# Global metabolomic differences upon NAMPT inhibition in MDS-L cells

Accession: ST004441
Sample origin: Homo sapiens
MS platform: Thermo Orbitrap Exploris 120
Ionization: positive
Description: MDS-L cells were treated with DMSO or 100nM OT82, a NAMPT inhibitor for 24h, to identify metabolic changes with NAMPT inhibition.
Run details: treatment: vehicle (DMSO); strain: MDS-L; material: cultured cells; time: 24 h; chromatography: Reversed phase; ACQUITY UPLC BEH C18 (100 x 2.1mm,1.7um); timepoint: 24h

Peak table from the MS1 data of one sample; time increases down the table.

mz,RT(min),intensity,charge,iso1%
103.055,0.59,5.3e4,-,-
92.040,0.59,5.0e4,-,-
74.030,0.59,3.4e4,-,-
97.053,0.59,3.2e4,-,-
177.477,0.59,2.7e4,-,-
305.148,0.60,3.2e5,-,-
102.115,0.60,1.7e5,-,-
84.081,0.60,1.6e5,-,-
307.144,0.60,1.3e5,-,-
91.045,0.60,1.0e5,-,-
248.090,0.60,6.3e4,-,-
103.051,0.60,3.0e4,-,-
147.113,0.60,1.3e5,-,-
208.087,0.60,5.7e4,-,-
133.097,0.60,5.1e4,-,-
238.907,0.61,1.0e5,-,-
308.890,0.61,7.7e4,-,-
156.077,0.61,6.4e4,-,-
340.932,0.61,4.4e5,1,14
408.919,0.61,4.3e5,1,19
204.957,0.61,3.9e5,-,-
304.894,0.61,3.9e5,-,-
253.910,0.61,2.3e5,-,-
440.869,0.61,1.9e5,-,-
306.895,0.61,1.9e5,-,-
372.882,0.61,1.8e5,-,-
140.068,0.61,1.6e5,-,-
225.915,0.61,1.6e5,-,-
275.892,0.61,1.6e5,-,-
508.857,0.61,1.4e5,-,-
236.907,0.61,1.3e5,-,-
442.870,0.61,8.9e4,1,41
349.892,0.61,8.1e4,-,-
307.893,0.61,8.0e4,-,-
374.882,0.61,7.7e4,-,-
361.890,0.61,7.3e4,-,-
281.905,0.61,6.6e4,-,-
389.884,0.61,5.5e4,-,-
206.955,0.61,5.3e4,-,-
714.820,0.61,4.7e4,-,-
680.869,0.62,2.4e5,1,23
759.854,0.62,1.5e5,2,61
479.854,0.62,7.8e4,-,-
510.857,0.62,7.1e4,-,-
578.845,0.62,6.4e4,-,-
184.889,0.62,4.5e4,-,-
621.842,0.62,4.5e4,-,-
916.782,0.62,3.9e4,-,-
157.085,0.62,3.4e4,-,-
476.907,0.62,3.2e5,-,-
612.882,0.62,2.8e5,1,25
263.146,0.62,1.9e5,-,-
775.829,0.62,9.2e4,-,-
809.822,0.62,8.0e4,-,-
843.817,0.62,7.7e4,-,-
741.835,0.62,7.3e4,1,67
623.879,0.62,7.2e4,-,-
689.864,0.62,6.3e4,-,-
195.099,0.62,5.0e4,-,-
615.829,0.62,2.8e4,-,-
544.894,0.62,3.3e5,-,-
793.847,0.62,2.0e5,-,-
657.873,0.62,1.9e5,-,-
816.844,0.62,1.6e5,-,-
147.162,0.62,1.5e5,-,-
122.058,0.62,1.3e5,-,-
929.823,0.62,1.3e5,-,-
166.048,0.62,1.2e5,-,-
787.326,0.62,1.2e5,-,-
185.115,0.62,1.1e5,-,-
540.890,0.62,8.0e4,-,-
723.858,0.62,7.0e4,-,-
309.125,0.62,6.5e4,-,-
753.832,0.62,5.6e4,-,-
817.809,0.62,5.3e4,-,-
444.865,0.62,3.9e4,-,-
881.321,0.63,4.7e5,2,58
847.327,0.63,4.6e5,-,-
813.334,0.63,4.2e5,2,72
643.365,0.63,3.0e5,2,75
827.842,0.63,2.4e5,-,-
956.794,0.63,2.3e5,-,-
691.866,0.63,2.1e5,2,48
725.861,0.63,2.1e5,-,-
748.857,0.63,1.8e5,-,-
598.837,0.63,1.4e5,-,-
584.861,0.63,1.2e5,-,-
270.978,0.63,1.2e5,-,-
884.832,0.63,1.2e5,-,-
821.320,0.63,1.0e5,-,-
394.874,0.63,1.0e5,-,-
835.829,0.63,7.5e4,-,-
767.841,0.63,7.3e4,-,-
862.336,0.63,5.9e4,2,111
441.189,0.63,3.3e5,-,-
168.147,0.63,2.9e5,-,-
567.391,0.63,2.5e5,-,-
185.042,0.63,2.2e5,-,-
258.899,0.63,2.0e5,-,-
493.202,0.63,9.5e4,-,-
122.925,0.64,1.7e5,-,-
615.303,0.64,1.6e5,-,-
135.003,0.64,1.5e5,-,-
218.186,0.64,1.4e5,-,-
185.990,0.64,2.1e5,-,-
207.972,0.64,2.1e5,-,-
600.284,0.64,1.7e5,-,-
160.181,0.64,1.3e5,-,-
238.967,0.64,1.2e5,-,-
296.025,0.65,3.6e5,-,-
306.850,0.65,3.5e5,-,-
582.273,0.65,3.4e5,-,-
150.932,0.65,3.9e5,-,-
72.081,0.65,3.0e5,-,-
274.043,0.65,2.3e5,-,-
89.107,0.65,1.5e5,-,-
524.708,0.66,4.6e5,-,-
466.728,0.66,4.4e5,-,-
348.814,0.66,4.2e5,-,-
468.746,0.66,3.9e5,-,-
582.667,0.66,3.1e5,-,-
526.705,0.66,3.0e5,-,-
522.711,0.66,2.8e5,-,-
640.626,0.66,2.5e5,-,-
285.996,0.66,2.4e5,-,-
580.672,0.66,1.7e5,-,-
396.744,0.66,4.7e5,-,-
676.554,0.66,4.4e5,-,-
554.646,0.66,4.1e5,-,-
574.614,0.66,3.9e5,-,-
672.561,0.66,3.6e5,-,-
732.516,0.66,3.5e5,-,-
328.802,0.66,3.4e5,-,-
460.694,0.66,3.3e5,-,-
734.513,0.66,3.3e5,-,-
572.617,0.66,3.1e5,-,-
678.551,0.66,3.0e5,-,-
576.611,0.66,2.7e5,-,-
504.676,0.66,2.6e5,-,-
562.634,0.66,2.5e5,-,-
612.605,0.66,2.4e5,-,-
642.622,0.66,2.2e5,-,-
698.584,0.66,1.4e5,-,-
638.629,0.66,1.3e5,-,-
264.014,0.66,4.4e5,-,-
212.839,0.66,4.1e5,-,-
98.920,0.66,2.6e5,-,-
528.656,0.66,2.5e5,-,-
222.029,0.66,2.3e5,-,-
266.011,0.66,2.3e5,-,-
788.480,0.66,1.9e5,-,-
100.917,0.66,1.3e5,-,-
164.008,0.66,1.1e5,-,-
532.650,0.67,4.6e5,-,-
680.502,0.67,4.6e5,-,-
786.437,0.67,4.5e5,-,-
474.691,0.67,4.4e5,-,-
470.697,0.67,4.3e5,-,-
588.612,0.67,4.2e5,-,-
796.420,0.67,4.0e5,-,-
602.576,0.67,4.0e5,-,-
240.860,0.67,3.9e5,-,-
590.609,0.67,3.8e5,-,-
678.506,0.67,3.8e5,-,-
778.448,0.67,3.7e5,-,-
416.733,0.67,3.7e5,-,-
800.414,0.67,3.7e5,-,-
648.568,0.67,3.7e5,-,-
720.489,0.67,3.4e5,-,-
626.538,0.67,3.4e5,-,-
502.633,0.67,3.4e5,-,-
646.570,0.67,3.3e5,-,-
612.561,0.67,3.3e5,-,-
738.461,0.67,3.3e5,-,-
844.443,0.67,3.3e5,-,-
740.458,0.67,3.3e5,-,-
706.526,0.67,3.3e5,-,-
748.510,0.67,3.2e5,-,-
510.621,0.67,3.0e5,-,-
842.446,0.67,3.0e5,-,-
568.579,0.67,3.0e5,-,-
684.497,0.67,2.9e5,-,-
694.546,0.67,2.9e5,-,-
746.513,0.67,2.8e5,-,-
452.662,0.67,2.8e5,-,-
636.588,0.67,2.6e5,-,-
866.426,0.67,2.6e5,-,-
670.520,0.67,2.6e5,-,-
496.644,0.67,2.5e5,-,-
650.564,0.67,2.5e5,-,-
554.602,0.67,2.5e5,-,-
534.647,0.67,2.5e5,-,-
578.629,0.67,2.5e5,-,-
728.478,0.67,2.4e5,-,-
320.771,0.67,2.4e5,-,-
560.591,0.67,2.3e5,-,-
191.040,0.67,2.3e5,-,-
169.058,0.67,2.3e5,-,-
864.429,0.67,2.2e5,-,-
714.579,0.67,2.1e5,-,-
708.523,0.67,2.1e5,-,-
114.893,0.67,2.1e5,-,-
660.535,0.67,2.0e5,-,-
592.606,0.67,1.9e5,-,-
614.558,0.67,1.9e5,-,-
716.576,0.67,1.9e5,-,-
848.437,0.67,1.9e5,-,-
794.423,0.67,1.8e5,-,-
288.769,0.67,1.8e5,-,-
764.485,0.67,1.8e5,-,-
404.686,0.67,1.8e5,-,-
476.689,0.67,1.7e5,-,-
752.505,0.67,1.7e5,-,-
520.670,0.67,1.6e5,-,-
300.816,0.67,1.4e5,-,-
618.550,0.67,1.3e5,-,-
154.880,0.67,1.3e5,-,-
882.399,0.67,1.3e5,-,-
860.416,0.67,1.2e5,-,-
462.712,0.67,1.0e5,-,-
628.599,0.67,3.5e5,-,-
358.774,0.67,3.2e5,-,-
378.777,0.67,3.1e5,-,-
656.620,0.67,2.9e5,-,-
750.508,0.67,2.9e5,-,-
846.440,0.67,2.5e5,-,-
574.682,0.67,2.4e5,-,-
802.411,0.67,2.4e5,-,-
586.615,0.67,2.2e5,-,-
868.423,0.67,2.1e5,-,-
320.818,0.67,1.9e5,-,-
686.558,0.67,1.8e5,-,-
202.856,0.67,1.7e5,-,-
786.484,0.67,1.6e5,-,-
636.635,0.67,1.4e5,-,-
130.905,0.67,9.8e4,-,-
596.664,0.68,2.2e5,-,-
170.042,0.68,1.9e5,-,-
333.965,0.68,1.7e5,-,-
634.638,0.68,1.7e5,-,-
718.573,0.68,1.2e5,-,-
672.594,0.68,1.0e5,-,-
660.614,0.68,1.0e5,-,-
114.066,0.68,3.0e5,-,-
578.676,0.68,2.5e5,-,-
169.986,0.68,1.6e5,-,-
311.983,0.68,1.6e5,-,-
654.623,0.68,1.5e5,-,-
635.142,0.69,4.0e5,-,-
216.098,0.69,3.3e5,-,-
418.777,0.69,1.4e5,-,-
380.821,0.69,1.4e5,-,-
366.827,0.69,1.2e5,-,-
142.026,0.69,1.0e5,-,-
148.043,0.69,4.3e5,-,-
450.032,0.69,4.2e5,-,-
518.721,0.69,3.9e5,-,-
158.154,0.69,3.3e5,-,-
154.086,0.69,3.3e5,-,-
138.091,0.69,3.2e5,-,-
176.066,0.69,3.0e5,-,-
242.100,0.69,3.0e5,-,-
378.824,0.69,2.9e5,-,-
124.938,0.69,2.9e5,-,-
538.706,0.69,2.8e5,-,-
152.071,0.69,2.8e5,-,-
445.971,0.69,2.5e5,-,-
424.785,0.69,2.2e5,-,-
360.819,0.69,1.9e5,-,-
498.736,0.69,1.2e5,-,-
592.654,0.69,1.2e5,-,-
323.012,0.69,1.1e5,-,-
305.157,0.70,4.5e5,-,-
482.744,0.70,4.4e5,-,-
358.821,0.70,4.0e5,-,-
438.780,0.70,3.8e5,-,-
80.021,0.70,3.8e5,-,-
364.829,0.70,3.6e5,-,-
300.863,0.70,3.6e5,-,-
598.661,0.70,3.5e5,-,-
540.703,0.70,3.4e5,-,-
268.894,0.70,3.4e5,-,-
436.783,0.70,3.4e5,-,-
516.724,0.70,3.3e5,-,-
520.765,0.70,3.3e5,-,-
244.896,0.70,2.5e5,-,-
416.780,0.70,2.5e5,-,-
195.003,0.70,2.3e5,-,-
600.658,0.70,2.1e5,-,-
578.724,0.70,2.0e5,-,-
275.110,0.70,2.0e5,-,-
306.871,0.70,2.0e5,-,-
580.721,0.70,1.9e5,-,-
542.747,0.70,1.9e5,-,-
182.902,0.70,1.9e5,-,-
524.807,0.70,1.8e5,-,-
484.741,0.70,1.7e5,-,-
658.665,0.70,1.6e5,-,-
638.680,0.70,1.4e5,-,-
534.695,0.70,1.4e5,-,-
290.876,0.70,1.4e5,-,-
556.676,0.70,1.3e5,-,-
231.084,0.70,1.3e5,-,-
614.635,0.70,9.4e4,-,-
144.952,0.70,8.8e4,-,-
196.878,0.70,7.7e4,-,-
462.807,0.70,4.7e5,-,-
220.118,0.70,4.5e5,-,-
422.788,0.70,4.2e5,-,-
240.925,0.70,3.8e5,-,-
576.679,0.70,3.1e5,-,-
658.617,0.70,2.7e5,-,-
502.825,0.70,2.7e5,-,-
336.840,0.70,2.7e5,-,-
496.739,0.70,2.6e5,-,-
520.718,0.70,2.4e5,-,-
462.759,0.70,2.2e5,-,-
522.762,0.70,2.2e5,-,-
484.788,0.70,2.0e5,-,-
494.742,0.70,2.0e5,-,-
474.739,0.70,1.8e5,-,-
398.840,0.70,1.6e5,-,-
476.736,0.70,1.4e5,-,-
440.825,0.70,1.4e5,-,-
602.703,0.70,1.4e5,-,-
360.884,0.70,1.3e5,-,-
560.783,0.70,1.2e5,-,-
498.718,0.70,1.2e5,-,-
144.066,0.70,1.2e5,-,-
544.744,0.70,1.1e5,-,-
662.706,0.70,1.1e5,-,-
480.843,0.70,1.1e5,-,-
464.803,0.71,1.7e5,-,-
660.662,0.71,1.6e5,-,-
542.700,0.71,1.4e5,-,-
158.165,0.71,1.4e5,-,-
500.780,0.71,1.3e5,-,-
718.620,0.71,1.2e5,-,-
174.128,0.71,1.2e5,-,-
662.659,0.71,1.0e5,-,-
556.742,0.71,8.9e4,-,-
664.704,0.71,8.6e4,-,-
512.713,0.71,7.8e4,-,-
452.757,0.71,6.5e4,-,-
266.878,0.71,5.6e4,-,-
171.149,0.71,2.6e5,-,-
140.011,0.71,2.6e5,-,-
200.907,0.71,2.4e5,-,-
600.706,0.71,1.5e5,-,-
496.721,0.71,1.3e5,-,-
440.777,0.71,1.1e5,-,-
594.651,0.71,9.0e4,-,-
83.060,0.71,8.1e4,-,-
438.762,0.71,7.4e4,-,-
716.624,0.71,7.3e4,-,-
74.096,0.71,1.6e5,-,-
674.591,0.71,7.1e4,-,-
370.754,0.71,5.3e4,-,-
173.021,0.72,1.1e5,-,-
450.712,0.72,1.0e5,-,-
704.529,0.72,9.1e4,-,-
418.730,0.72,6.6e4,-,-
199.180,0.72,6.6e4,-,-
102.092,0.72,5.9e4,-,-
532.698,0.72,9.6e4,-,-
510.621,0.72,7.7e4,-,-
730.553,0.72,6.9e4,-,-
710.520,0.72,5.8e4,-,-
255.232,0.72,5.4e4,-,-
488.668,0.72,5.4e4,-,-
908.440,0.72,5.1e4,-,-
620.547,0.73,1.1e5,-,-
864.429,0.73,7.4e4,-,-
448.715,0.73,6.3e4,-,-
732.550,0.73,6.0e4,-,-
846.487,0.73,5.5e4,-,-
652.562,0.73,5.4e4,-,-
550.656,0.73,4.8e4,-,-
740.603,0.73,4.5e4,-,-
608.615,0.73,4.4e4,-,-
720.490,0.73,1.0e5,-,-
334.748,0.73,9.5e4,-,-
586.615,0.73,8.9e4,-,-
680.503,0.73,8.5e4,-,-
554.602,0.73,7.4e4,-,-
906.444,0.73,7.0e4,-,-
684.497,0.73,6.4e4,-,-
766.482,0.73,5.5e4,-,-
394.751,0.73,4.8e4,-,-
642.623,0.73,4.1e4,-,-
682.500,0.74,1.0e5,-,-
708.523,0.74,9.0e4,-,-
452.662,0.74,6.8e4,-,-
678.506,0.74,6.7e4,-,-
738.461,0.74,6.1e4,-,-
742.456,0.74,5.9e4,-,-
812.508,0.74,5.6e4,-,-
858.420,0.74,4.6e4,-,-
666.526,0.74,2.7e5,-,-
626.538,0.74,9.9e4,-,-
